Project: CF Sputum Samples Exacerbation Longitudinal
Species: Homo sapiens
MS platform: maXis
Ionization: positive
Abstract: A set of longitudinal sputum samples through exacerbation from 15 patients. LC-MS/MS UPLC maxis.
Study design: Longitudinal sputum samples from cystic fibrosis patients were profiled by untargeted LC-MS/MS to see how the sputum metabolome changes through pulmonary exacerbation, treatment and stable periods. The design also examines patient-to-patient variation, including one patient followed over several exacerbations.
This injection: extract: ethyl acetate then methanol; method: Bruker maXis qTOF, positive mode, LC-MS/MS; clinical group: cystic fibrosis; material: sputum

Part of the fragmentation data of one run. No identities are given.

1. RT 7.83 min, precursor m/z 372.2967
s [>50%]: 268.3041; 309.2573; 372.2967. m [15-50%]: 319.2007; 326.2908; 327.2921; 113.0486; 101.0426; 216.9205; 116.0562; 303.1801; 105.0017; 325.2291; 93.0664; 134.0286; 328.2794; 141.0771; 95.0866; 248.1401; 115.0614; 221.9173; 292.3015; 314.8647; 99.0242; 222.0240; 256.8969; 283.2468; 166.1571.

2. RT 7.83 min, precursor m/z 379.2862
s [>50%]: 319.1969; 337.2070; 258.8816. m [15-50%]: 312.9242; 355.2233; 184.0811; 338.2097; 307.9008; 296.9198; 332.9256; 242.9261; 285.0687; 319.3478; 338.9186; 294.9079; 354.3091; 238.0651; 147.0004; 340.2206; 281.1475; 292.9176; 293.1834; 229.0505; 293.9233; 98.9866; 105.0058; 123.0405; 195.1015.

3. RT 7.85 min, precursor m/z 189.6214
s [>50%]: 149.1214. m [15-50%]: 146.1041; 174.1261; 110.9592; 115.0528; 91.0537; 107.0880; 149.9346; 150.1247; 136.9940; 135.1044; 131.0842.

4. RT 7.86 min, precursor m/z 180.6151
s [>50%]: 105.0690; 134.9396; 151.9837; 123.1134; 107.0880; 116.9373; 168.8952; 134.0977. m [15-50%]: 109.1013; 152.9445; 139.9612; 133.0994; 137.9530; 139.0281; 158.9763; 176.9739.

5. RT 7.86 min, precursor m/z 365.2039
s [>50%]: 337.2051; 319.1982; 303.0312. m [15-50%]: 116.9348; 363.2582; 275.1465; 198.9790; 335.1590; 303.1801; 140.9188; 333.1762; 286.8726; 317.2175; 199.0660; 239.1042; 185.0788; 242.9540; 305.1725; 177.0772; 136.0429; 185.0463; 278.9128; 353.1712; 338.2122; 341.2381; 282.8753; 365.2029; 281.1842.

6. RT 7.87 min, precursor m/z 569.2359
s [>50%]: 569.2322. m [15-50%]: 525.3324; 176.9991; 365.1687; 158.9638; 281.1608; 389.2109; 457.3373; 409.2671; 414.8542; 425.8464; 567.3885; 255.2440; 222.9056; 372.2959; 377.2621; 436.8700; 502.3100; 264.2697; 215.1245; 307.1609; 390.8460; 469.2112; 527.3448; 236.2415. w [<15%]: 269.9521; 414.8907; 177.1619.

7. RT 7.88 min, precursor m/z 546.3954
s [>50%]: 119.0858; 263.1327; 229.1680; 426.8409. m [15-50%]: 374.3835; 309.2188; 307.0563; 133.0663; 186.0955; 528.3854; 135.0790; 274.0878; 331.2211; 385.1656; 150.0199; 313.2107; 321.2249; 388.8341; 486.8374; 474.8495; 370.2252; 370.2903; 401.2783; 487.3777; 501.2089; 243.2177; 505.3611; 107.9692.

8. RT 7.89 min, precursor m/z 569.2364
s [>50%]: 569.2383. w [<15%]: 525.3411; 226.9502; 417.9448; 213.1209; 429.8354; 381.1104; 476.8074; 330.0992; 335.8990; 322.2208; 247.0222; 332.1998; 454.4732; 414.2829; 435.6853; 562.5541; 135.0050; 217.0436; 372.8875; 444.8345; 453.9897; 466.8174; 447.2723; 419.8307; 476.9552; 282.9590; 367.3664.

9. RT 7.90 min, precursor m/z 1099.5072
s [>50%]: 569.2350. m [15-50%]: 570.2367. w [<15%]: 571.2397; 232.9981; 925.6312; 960.7250; 506.4712; 918.2770; 570.0274; 274.0878; 565.3709; 569.6659; 573.4489; 953.8593; 570.6061; 862.4389; 572.2318; 814.6962; 441.1943; 573.2344; 585.4542; 432.9024; 570.3981; 573.4856; 774.7197; 461.2869; 566.7914; 997.6091.

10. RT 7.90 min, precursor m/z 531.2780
s [>50%]: 119.0865. m [15-50%]: 133.0649. w [<15%]: 111.0452; 263.1288; 172.0158; 392.1849; 134.9934; 322.8678; 454.3162; 134.0629; 502.3323; 368.2901; 509.2115; 284.8705; 153.0061; 262.1194; 140.1426; 151.0723; 354.8900; 434.9877; 121.0989; 294.1451; 324.8950; 426.8245; 471.3432; 475.3397; 264.2665; 400.8558.

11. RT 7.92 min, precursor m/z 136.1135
s [>50%]: 121.0890; 136.1153. m [15-50%]: 125.0843; 106.0638; 122.0909; 134.0907; 120.0805. w [<15%]: 123.0052; 65.0633.

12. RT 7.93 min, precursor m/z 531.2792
s [>50%]: 119.0867. m [15-50%]: 263.1275; 145.1027; 304.9570; 488.7934; 372.1538; 117.0725; 388.8498; 205.0887; 91.0632; 120.0892; 398.4845; 128.9850; 199.1138. w [<15%]: 187.1150; 433.9491; 158.1043; 367.1871; 370.8879; 433.3414; 468.0006; 171.1191; 466.2628; 133.0626; 133.0971; 120.9282; 343.1968; 181.1068.

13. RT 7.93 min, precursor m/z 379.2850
s [>50%]: 276.8972; 185.9028; 247.9395; 294.9038; 315.9215; 330.9423; 323.2255; 261.1505; 369.2838; 325.9110; 334.8712; 226.9170. m [15-50%]: 139.0046; 317.1968; 236.1161; 309.9105; 331.9314; 340.8853; 260.9157; 338.1570; 172.0811; 189.1405; 359.2599; 343.2041; 154.9446; 223.0988; 367.2520; 292.9074.

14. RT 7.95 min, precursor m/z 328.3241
s [>50%]: 244.9298; 150.8963; 258.8880; 142.0480. m [15-50%]: 244.0254; 252.9504; 104.1042; 254.9135; 312.3237; 226.9118; 226.1029; 95.0855; 162.9429; 123.1222; 133.0994; 309.1523; 242.9261. w [<15%]: 149.1339.

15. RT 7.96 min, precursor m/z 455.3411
s [>50%]: 455.3374. w [<15%]: 413.2708; 220.9577; 140.1520; 142.9389; 226.9829; 321.2177; 195.0459; 197.9892; 339.2346; 453.3258; 310.9024; 410.8792; 318.9319; 275.0871; 364.2641; 242.9302; 289.1693; 331.2066; 371.2253; 387.2620; 223.9677; 252.8966; 410.3509; 147.1211; 113.0021; 246.8940; 365.2333.

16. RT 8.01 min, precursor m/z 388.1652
s [>50%]: 147.1175. m [15-50%]: 366.1505; 337.2025; 258.9072; 321.0929; 292.9006; 338.0838; 362.2916; 161.1317; 314.1518; 386.1725; 340.9110; 148.1149; 149.0197; 162.1437; 272.9293; 386.3188; 133.1029; 316.8632; 345.2146; 149.1242; 346.2184; 358.2346; 312.9078. w [<15%]: 253.9167; 304.9049; 355.2163; 324.1851.

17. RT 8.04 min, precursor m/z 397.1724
s [>50%]: 147.1188. m [15-50%]: 365.1481; 365.6502; 198.8892; 348.7383; 375.2220; 345.2313; 260.9125; 342.3567; 354.2455; 165.0660; 202.9514; 137.0988; 356.2222; 351.2347; 359.1015; 119.9235; 264.9658; 122.1085; 161.1348; 356.2861; 339.2224; 194.9375; 356.1380; 317.2050; 349.1658; 300.8870; 118.0760.

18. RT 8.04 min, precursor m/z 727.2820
s [>50%]: 659.2927. m [15-50%]: 660.2974; 661.2994; 727.2737; 337.2771. w [<15%]: 666.4742; 589.5545; 392.2874; 666.5665; 173.0249; 340.2866; 164.0040; 488.8858; 523.1831; 186.0792; 305.2923; 536.3156; 552.7880; 109.1033; 390.2768; 301.9132; 585.7383; 683.4691; 339.2861; 311.2694; 618.7709; 288.9257; 572.4723.

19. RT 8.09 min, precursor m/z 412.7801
s [>50%]: 339.2249; 184.0757; 359.2498; 337.2036; 319.1971. m [15-50%]: 301.1436; 323.2434; 313.2122; 325.2036; 271.1469; 331.2175; 369.2086; 224.1106; 362.2575; 104.1083; 175.0939; 365.7318; 280.1573; 346.8565; 371.3365; 336.8444; 111.1123; 343.1961; 261.1440; 208.9461; 255.0946; 342.2462; 335.0643.

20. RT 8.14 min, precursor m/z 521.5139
s [>50%]: 507.5109; 480.4779; 433.4865; 447.0072; 496.3065; 498.4903; 295.1495; 388.8459; 519.5341; 401.3102; 439.8326; 456.8777; 422.8660; 359.0601; 184.0730; 137.0522; 339.3145; 480.5128; 347.2866; 470.2593. m [15-50%]: 458.9944; 338.3583; 426.8409; 450.8107; 248.9465; 400.8877; 438.8398; 217.1316.

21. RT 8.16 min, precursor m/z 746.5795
s [>50%]: 184.0765. m [15-50%]: 603.5463; 124.9998. w [<15%]: 743.5427; 320.8932; 385.2750; 181.9461; 746.5900; 610.4229; 604.5493; 413.2708; 247.2475; 428.8003; 577.5327; 195.0042; 403.1582; 301.2151; 526.8266; 575.8008; 578.5214; 617.0938; 185.0761; 266.2535; 213.0250; 390.2993; 392.8670; 606.5366; 164.0090.

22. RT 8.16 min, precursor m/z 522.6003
s [>50%]: 522.6063. m [15-50%]: 295.1930. w [<15%]: 331.2301; 464.3181; 371.2560; 351.8634; 184.0757; 374.8770; 425.1527; 395.4828; 504.5204; 335.2282; 481.1718; 149.0415; 478.3224; 211.1035; 420.8263; 412.2923; 295.1153; 475.1965; 325.2179; 464.3482; 451.1784; 340.0297; 371.2138; 337.2098; 311.9440; 378.8990.

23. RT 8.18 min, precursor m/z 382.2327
s [>50%]: 331.2165; 313.2082; 295.1992. m [15-50%]: 333.2526; 317.1892; 296.1967; 314.2133. w [<15%]: 313.3058; 349.2365; 354.2530; 331.8879; 141.1386; 124.0182; 342.2462; 331.2755; 265.1440; 255.1359; 315.2074; 123.0405; 332.2202; 203.9108; 297.1950; 296.2216; 195.0987; 339.0542; 252.1439; 334.2670; 279.2220.

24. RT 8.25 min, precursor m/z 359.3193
s [>50%]: 109.1043; 95.0851; 123.1266; 344.2557; 207.0747; 340.3564; 343.1710; 331.2254; 227.1659; 97.0615; 96.0914; 106.0935; 314.3423. m [15-50%]: 117.0898; 114.1346; 149.0124; 322.8642; 344.2003; 339.2228; 127.1495; 240.9542; 295.2179; 313.2741; 231.0670; 265.0403; 340.1581; 270.2791; 318.1931.

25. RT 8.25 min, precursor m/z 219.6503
s [>50%]: 131.0013; 149.0138. m [15-50%]: 119.0031; 98.9738; 135.1137; 173.9659; 95.0863; 166.0801; 110.1118; 132.0041; 101.9589; 112.9914; 151.0136; 109.1009; 134.9957; 185.0328; 96.0934; 153.0085; 100.9946; 119.0533; 203.9762; 213.1238; 134.9426; 167.0253. w [<15%]: 133.0328; 179.0983; 134.0401; 116.9886.

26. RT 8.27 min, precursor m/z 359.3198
s [>50%]: 109.1023; 219.1185. m [15-50%]: 323.2326; 95.0871; 121.0989; 110.1058; 221.1175; 137.1315; 123.1164; 151.1457; 125.0977; 276.0584; 91.0537; 301.1805; 341.2970; 344.2188; 344.2520; 103.0752; 113.1333; 279.2220; 249.2574; 111.1165; 333.3361; 308.9424; 110.8586; 124.8885; 341.2430; 344.3185.

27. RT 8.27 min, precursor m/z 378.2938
s [>50%]: 112.0294. m [15-50%]: 223.0520; 245.1608; 341.2430. w [<15%]: 323.2263; 359.2488; 378.2890; 312.9184; 149.0153; 225.0501; 131.0025; 355.2013; 227.0471; 121.0342; 122.0359; 266.9164; 246.1628; 191.0338; 197.0802; 360.2576; 218.1445; 254.1673; 123.1193; 339.2239; 267.2731; 124.1180; 125.1321; 195.0014.

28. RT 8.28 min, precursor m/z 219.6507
s [>50%]: 149.0119; 131.0033; 112.9920. m [15-50%]: 124.1224; 150.0150; 168.0247; 100.9906; 133.0328; 109.1038; 132.9961; 121.0989; 132.0064; 94.0751; 98.9762; 175.0280; 134.9888; 152.9544. w [<15%]: 116.9886; 167.0227; 131.1025.

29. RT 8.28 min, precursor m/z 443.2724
s [>50%]: 359.2507; 341.2407; 323.2305. m [15-50%]: 324.2298; 441.3218. w [<15%]: 391.2868; 342.2415; 363.2672; 236.1131; 364.3401; 137.0243; 155.0338; 343.2152; 177.0085; 360.2627; 416.4286; 339.8206; 363.1932; 395.3108; 402.2237; 112.9894; 403.2101; 355.2801; 196.0283; 441.3658; 163.0166; 178.0186; 441.2403.

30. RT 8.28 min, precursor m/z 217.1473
s [>50%]: 131.0005; 149.0135; 203.1329; 101.9629; 90.9771. m [15-50%]: 100.9926; 198.9201; 191.0723; 112.9923; 111.9825; 122.0975; 133.0626; 157.9442; 95.0846; 199.9966; 141.1079. w [<15%]: 198.9902; 199.8334.

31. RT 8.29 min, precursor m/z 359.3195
s [>50%]: 341.2490; 131.0032; 339.2239; 123.1191; 321.2092; 109.1043; 147.1187; 323.2340; 252.1628; 95.0854; 339.7215; 326.2272; 162.9480; 342.2573; 132.0064; 217.0407; 111.1144. m [15-50%]: 149.1266; 146.9063; 259.0930; 284.8906; 291.1458; 357.2397; 98.9767; 121.1044; 183.1776; 280.9339; 285.1594.

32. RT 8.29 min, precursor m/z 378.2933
s [>50%]: 112.0280; 323.2239; 245.1602; 223.0527; 325.1067. m [15-50%]: 357.2281; 316.9021; 236.2416; 321.2151; 313.2159; 131.0039; 321.1429; 227.1599; 239.2334; 301.9097; 331.2086; 358.2460; 243.9352; 355.2033; 165.1658; 292.9211; 341.3100; 296.2036; 199.0267; 312.9219; 335.3011; 109.0992; 330.9640.

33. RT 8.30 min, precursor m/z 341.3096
s [>50%]: 339.2257; 321.2113. m [15-50%]: 322.2137; 323.2292; 289.9279; 165.0174; 116.9864; 107.0921; 259.1250; 131.0035; 269.1515; 104.0088; 98.9767; 292.9006; 202.0876; 238.1235; 241.0778; 317.2034; 162.9404; 170.0170; 114.0921; 227.1359; 161.0154; 163.1463; 273.1496; 248.9433; 280.8972; 199.0661.

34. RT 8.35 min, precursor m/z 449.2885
s [>50%]: 381.3057. m [15-50%]: 382.3158; 330.2491; 363.2368; 96.0914; 221.9262; 329.2479; 195.1015; 387.3130; 53.0659; 345.2397; 182.0535; 404.2699; 245.2300; 272.9753; 355.2463; 327.2201; 323.2148; 137.0592; 433.2254; 296.2960; 319.2021; 133.0672; 184.0055; 107.0530; 328.2217; 334.8530; 248.0900.

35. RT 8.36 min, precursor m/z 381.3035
s [>50%]: 112.0300; 360.2514. m [15-50%]: 359.2528; 323.2291; 223.0477; 131.0047; 341.2391; 363.2483; 149.0159; 324.2411; 238.2218; 349.2253; 132.0041; 113.0338; 312.1022; 379.2129; 96.0914; 173.0144; 313.2142; 377.2544; 345.2329; 379.2594. w [<15%]: 172.9568; 195.0904; 303.1940; 323.8233; 342.2448; 185.0761.

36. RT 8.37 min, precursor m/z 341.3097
s [>50%]: 109.1010; 123.1178. m [15-50%]: 265.2510; 95.0883; 123.0494; 135.1253; 111.0851; 93.0683; 97.0949; 107.0839; 135.0050; 174.1287; 103.0773; 284.2988; 131.1070; 206.9057; 209.1706; 226.0843; 285.2704; 201.1861; 87.0276; 244.9153. w [<15%]: 136.1103; 192.8121; 139.1126.

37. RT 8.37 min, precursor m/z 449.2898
s [>50%]: 381.2979. m [15-50%]: 329.2425; 382.3036; 345.2265; 90.9786; 255.1232; 364.2527; 359.0450; 323.2291; 328.2614; 330.2439; 369.7467; 389.2110; 381.3475; 327.2234; 370.3592; 429.3362. w [<15%]: 322.2423; 363.3000; 383.3126; 363.2483; 403.1902; 328.8927; 341.2382; 332.0076; 364.3629; 382.3430; 382.1563.

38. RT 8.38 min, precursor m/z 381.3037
s [>50%]: 131.0024; 323.2281; 342.2395; 360.2516; 341.2376. m [15-50%]: 223.0494; 324.2291; 343.2454; 217.1580; 306.9099; 149.0140; 225.0531; 377.2689; 359.2531; 349.2290; 103.0233; 274.1373; 338.3400; 135.0235; 134.9988; 241.0616; 112.0289; 219.0479; 242.9230; 250.2639; 381.3036; 224.0513; 112.9915.

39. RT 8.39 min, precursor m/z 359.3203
s [>50%]: 95.0862; 109.1024. m [15-50%]: 111.1235; 341.3115; 91.0564; 96.0891; 127.1485; 110.1057; 123.1181; 285.2926. w [<15%]: 112.1204; 141.1646; 97.1036; 197.0802; 325.2287; 93.0702; 113.1290; 104.0819; 149.1320; 157.1249; 177.1684; 341.2565; 125.1311; 151.1473; 251.0926; 285.2693; 101.0606; 115.0785.

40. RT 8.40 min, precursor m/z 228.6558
s [>50%]: 131.0034; 149.0180. m [15-50%]: 172.0315; 103.0207; 200.9462; 63.9635; 143.0364; 112.9918; 97.9675; 98.9827; 174.0526; 199.1503; 186.1064; 167.0279; 95.0893; 227.1479. w [<15%]: 109.0992; 131.0501.

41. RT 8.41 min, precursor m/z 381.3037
s [>50%]: 341.2416. m [15-50%]: 323.2287; 131.0011; 149.0140; 342.2374; 359.2515; 324.2333; 377.2629; 113.0401; 248.1057; 112.0284; 95.0874; 123.0538; 360.2568; 223.0444; 137.0196; 109.1034; 345.2327; 125.0977; 343.2463; 251.1273; 179.1143; 266.9034; 313.2072; 150.0150; 325.2359; 346.2396; 244.9153.

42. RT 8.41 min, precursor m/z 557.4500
s [>50%]: 378.2937; 378.7943. m [15-50%]: 379.2944. w [<15%]: 381.2991; 380.2890; 387.2971; 341.3082; 330.8904; 378.8680; 341.2406; 381.2514; 377.6527; 377.7262; 427.3345; 245.1668; 308.9074; 433.9341; 387.7910; 377.7958; 379.7891; 236.1559; 378.7111; 398.8103; 444.8891; 466.8680; 380.7841; 415.2759; 387.8184.

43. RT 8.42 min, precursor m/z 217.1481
s [>50%]: 149.0133; 131.0042; 100.9906; 112.9936; 116.9864. m [15-50%]: 129.0325; 174.9728; 114.9141; 196.0868; 154.9471; 133.1178; 133.1545. w [<15%]: 155.1132; 131.0820.

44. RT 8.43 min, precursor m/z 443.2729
s [>50%]: 359.2497; 341.2413. m [15-50%]: 323.2295; 324.2302; 342.2401; 361.2521; 146.9925; 295.9193; 327.2273; 342.6808; 137.0208. w [<15%]: 237.1111; 291.1661; 382.2964; 385.2321; 140.9779; 258.9425; 360.2529; 360.2762; 288.9393; 341.2896; 335.2137; 336.2055; 184.0703; 123.0449; 341.1646; 344.2225; 377.2544.

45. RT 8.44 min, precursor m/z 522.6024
s [>50%]: 522.6003. w [<15%]: 270.3217; 370.8343; 490.2245; 465.7903; 192.9613; 391.3144; 420.8344; 519.5613; 153.1612; 339.2961; 345.1204; 350.3717; 294.1725; 351.3903; 184.0784; 326.9070; 338.1901; 339.2155; 223.1910; 258.8944; 347.2384; 378.8564; 425.8383; 465.1161; 135.0050; 263.2064; 402.8825.

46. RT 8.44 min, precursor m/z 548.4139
s [>50%]: 376.3951. m [15-50%]: 475.3788; 165.0975; 464.3482; 530.4140; 458.2017; 548.4204; 251.0390; 430.8882; 372.9413; 230.9339; 338.1972; 238.1143; 390.8775; 216.9762; 314.2047; 303.1906. w [<15%]: 339.2118; 504.3479; 194.9403; 299.8936; 415.2151; 474.2036; 235.1264; 239.0949; 313.2072; 386.8470; 394.4188.

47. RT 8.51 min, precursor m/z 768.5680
s [>50%]: 184.0757. m [15-50%]: 768.5709; 413.2697; 164.0073; 766.5684; 585.4846. w [<15%]: 586.4852; 195.0092; 362.2765; 724.4908; 366.1353; 709.5564; 625.5021; 709.4861; 752.1529; 185.0802; 626.5329; 710.4844; 144.0713; 414.2765; 563.5290; 668.7156; 186.0738; 577.5453; 584.5397; 599.5315; 135.0073; 711.5345.

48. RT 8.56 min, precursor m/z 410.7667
s [>50%]: 313.2064; 343.1989; 184.0724; 371.7854; 151.1506; 361.2170; 307.1908; 344.2007; 362.2121; 301.8925; 318.8644; 351.1396; 366.1582; 371.1698; 359.2562; 339.2281; 345.2204; 138.9929; 278.9128; 389.2856; 317.1989; 374.1029; 364.8569. m [15-50%]: 250.1160; 355.2463; 331.2248; 321.2178; 341.2332.

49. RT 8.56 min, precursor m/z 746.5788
s [>50%]: 184.0753. m [15-50%]: 603.5428. w [<15%]: 604.5369; 185.0756; 746.5861; 605.5700; 201.0873; 308.2991; 605.5564; 448.9828; 270.9687; 385.2822; 164.0040; 195.0056; 508.3452; 247.2443; 226.9550; 476.3122; 577.5159; 125.0009; 638.2388; 186.0738; 266.2665; 504.3594; 430.8841; 560.4744; 630.8306; 104.1103.

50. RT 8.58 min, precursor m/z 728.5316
s [>50%]: 184.0755; 337.2806. m [15-50%]: 728.5280; 670.4612; 545.4506; 668.5072; 588.5546; 392.2951; 339.2991; 669.4604; 546.4540. w [<15%]: 390.2971; 646.1620; 453.3284; 460.7998; 147.1162; 460.2659; 523.4910; 337.1038; 146.9839; 548.8114; 193.1909; 535.1916; 671.4641; 371.1831; 524.8369; 685.4633; 261.2213.

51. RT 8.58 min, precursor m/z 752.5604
s [>50%]: 389.3123; 184.0762; 185.0779. m [15-50%]: 612.5563; 695.4644; 413.2633; 577.5240; 749.6263; 364.2733; 613.5477; 250.2513; 363.2810; 709.5287; 171.1191; 265.9808; 289.2506; 155.0091; 266.2915; 390.3134; 416.2905; 549.4919; 204.0956; 165.1248; 579.2349; 752.5664; 391.3076; 440.2501; 613.5936.
